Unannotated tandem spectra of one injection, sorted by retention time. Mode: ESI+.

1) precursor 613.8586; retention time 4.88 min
177.0548(999), 439.1844(744), 316.1138(205), 245.0765(184), 387.1901(178),
440.1896(167), 359.1979(159), 429.1983(102), 232.1392(88), 345.2252(83),
317.1143(82), 165.0927(74), 528.2659(62), 502.2943(62), 191.1093(57),
178.0524(56), 468.2594(54), 401.2024(49), 341.1292(46), 229.1508(45),
269.0699(44), 315.1224(44), 594.3727(44), 246.1060(43), 462.2908(42),
213.1564(41), 211.0944(40), 473.2554(40)

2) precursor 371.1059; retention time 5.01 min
228.0475(999), 229.0511(244), 182.0594(183), 200.2044(106), 159.0240(77),
195.0608(62), 194.0602(58), 81.0716(44), 179.1227(43), 230.0408(43),
149.1342(42), 211.0714(41), 115.0550(39), 231.1246(39), 122.0701(39),
148.1174(39), 241.2173(39), 131.0512(38), 189.2270(36), 216.2076(36),
212.0641(35), 323.1740(35), 85.0309(34), 120.0862(34), 181.0402(33),
228.1018(33), 162.0847(33)

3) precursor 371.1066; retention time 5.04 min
228.0476(999), 229.0506(214), 182.0617(123), 116.0740(77), 200.0567(55),
230.0505(53), 107.0490(52), 133.1001(49), 159.0238(48), 194.0545(48),
258.1764(46), 72.9414(44), 113.0759(44), 240.0802(42), 196.0630(40),
198.1107(39), 166.0612(38), 173.1362(38), 237.9791(38), 134.0953(37),
223.1912(36), 97.0107(35), 129.0702(35), 228.9965(35), 228.0093(35),
183.1172(33), 234.1103(33)

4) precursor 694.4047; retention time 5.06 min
215.1368(999), 302.1749(184), 216.1456(112), 159.0859(103), 389.2232(92),
147.1127(89), 185.0757(89), 622.0355(76), 313.1516(64), 299.1378(57),
249.1434(54), 694.3986(52), 303.1704(51), 157.0968(50), 211.1502(50),
514.3199(48), 130.0652(46), 208.0713(45), 401.3407(45), 146.0281(44),
353.2632(44), 691.3256(44), 692.3848(44), 187.0636(43), 588.3221(43),
187.0906(43), 317.2347(43), 449.3575(42)

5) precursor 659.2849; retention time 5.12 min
177.0547(999), 291.1324(178), 427.3629(120), 178.0534(119), 265.1595(94),
145.0273(90), 165.0909(82), 542.2611(74), 166.1019(65), 229.1617(63),
483.3045(61), 325.1111(60), 616.3896(60), 267.2048(55), 387.2336(55),
207.0718(54), 225.0738(54), 293.2050(54), 306.0627(53), 553.2818(53),
656.4019(53), 152.0832(52), 88.0429(50), 137.1346(50), 167.0664(50),
393.1443(50), 466.1729(50), 371.2424(50)

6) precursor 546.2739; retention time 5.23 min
466.3168(999), 305.2094(685), 467.3175(343), 123.0453(237), 306.2133(132),
407.2432(96), 277.2134(92), 85.0295(69), 408.2441(49), 257.1296(43),
468.3203(42), 144.1053(42), 149.0589(38), 177.0501(36), 147.0446(36),
371.2190(34), 323.2178(33), 177.0938(31), 331.2178(31), 145.0297(30),
191.1046(27), 278.2172(27), 277.1602(26), 332.2346(26), 269.1332(26),
91.0559(26), 163.0715(25), 467.2538(24)

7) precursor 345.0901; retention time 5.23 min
228.0472(999), 229.0497(153), 146.0570(117), 195.0678(81), 182.0632(70),
194.0578(69), 159.0225(49), 167.0730(48), 223.1015(45), 230.0594(44),
92.0178(42), 155.0733(40), 202.0430(40), 153.0637(39), 135.0856(38),
267.1765(37), 258.0676(37), 117.0543(36), 118.0629(35), 185.0880(35),
115.0527(34), 125.0988(34), 91.0570(33)

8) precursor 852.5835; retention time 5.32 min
379.2946(999), 361.2853(601), 380.2962(209), 362.2876(140), 359.2385(101),
344.2633(72), 177.0522(67), 383.3271(59), 365.3155(52), 174.0554(47),
462.2668(38), 379.2345(36), 229.1519(34), 217.0877(30), 86.0961(30),
381.3066(30), 181.0402(29), 361.1986(26), 497.2433(26), 231.1808(25),
207.0620(25), 246.1488(25), 113.0970(22), 131.0475(22), 199.1425(21),
213.0877(21), 479.1269(21), 487.1813(21)

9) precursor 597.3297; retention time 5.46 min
238.0868(999), 197.0788(375), 323.1748(355), 210.0913(327), 256.0960(211),
232.1686(202), 239.0914(176), 177.0520(95), 228.1032(94), 151.0761(80),
211.0951(71), 136.0676(68), 86.0989(64), 230.1175(59), 324.1852(59),
211.1498(55), 345.1942(54), 126.0216(52), 165.0881(52), 196.0323(50),
180.1678(48), 211.0701(48), 299.1391(48), 341.1829(48), 183.1186(48),
275.0851(48), 157.0913(46), 146.1021(46)

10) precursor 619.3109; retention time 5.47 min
540.0056(999), 477.9898(362), 558.0140(294), 455.9871(177), 415.9744(151),
393.9700(150), 619.3126(141), 331.9502(140), 443.2417(121), 413.9755(117),
475.9991(94), 351.9561(85), 353.9533(82), 125.9897(77), 267.9441(74),
444.2437(71), 334.9331(65), 191.1029(62), 289.9439(60), 151.0774(55),
371.9600(51), 197.0765(50), 141.0191(50), 602.3173(49), 311.9474(49),
237.1413(48), 268.9755(48), 313.1990(48)

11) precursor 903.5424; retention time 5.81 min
589.2988(999), 590.3105(301), 591.3066(143), 590.2621(119), 417.3362(34),
226.0902(34), 511.3024(31), 159.0724(31), 314.1591(28), 304.2470(27),
329.2740(26), 501.3328(26), 520.2858(26), 779.9521(25), 712.1890(25),
499.1703(24), 380.1699(24), 365.2890(23), 688.4307(23)

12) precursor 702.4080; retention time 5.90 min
333.1805(999), 334.1815(258), 474.2550(168), 287.1770(161), 116.0698(69),
229.1492(63), 446.2592(59), 402.2393(45), 587.3370(41), 309.1179(40),
199.1703(39), 361.1790(37), 158.1180(33), 243.1520(31), 86.1006(30),
104.1077(27), 246.0672(27), 299.1444(26), 271.1432(26), 333.0862(25),
215.1495(24), 317.1587(24), 475.2496(23), 161.1353(23), 202.0865(23),
385.2221(22), 388.1772(22), 588.3698(22)

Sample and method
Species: Mus musculus
Instrument: maXis
Preparation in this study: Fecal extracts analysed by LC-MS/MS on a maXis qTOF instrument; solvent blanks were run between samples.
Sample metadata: treatment: antibiotics (ampicillin, vancomycin, neomycin, metronidazole) and bile acid gavage; method: maXis qTOF, LC-MS/MS; material: feces; time: 24 hours
Data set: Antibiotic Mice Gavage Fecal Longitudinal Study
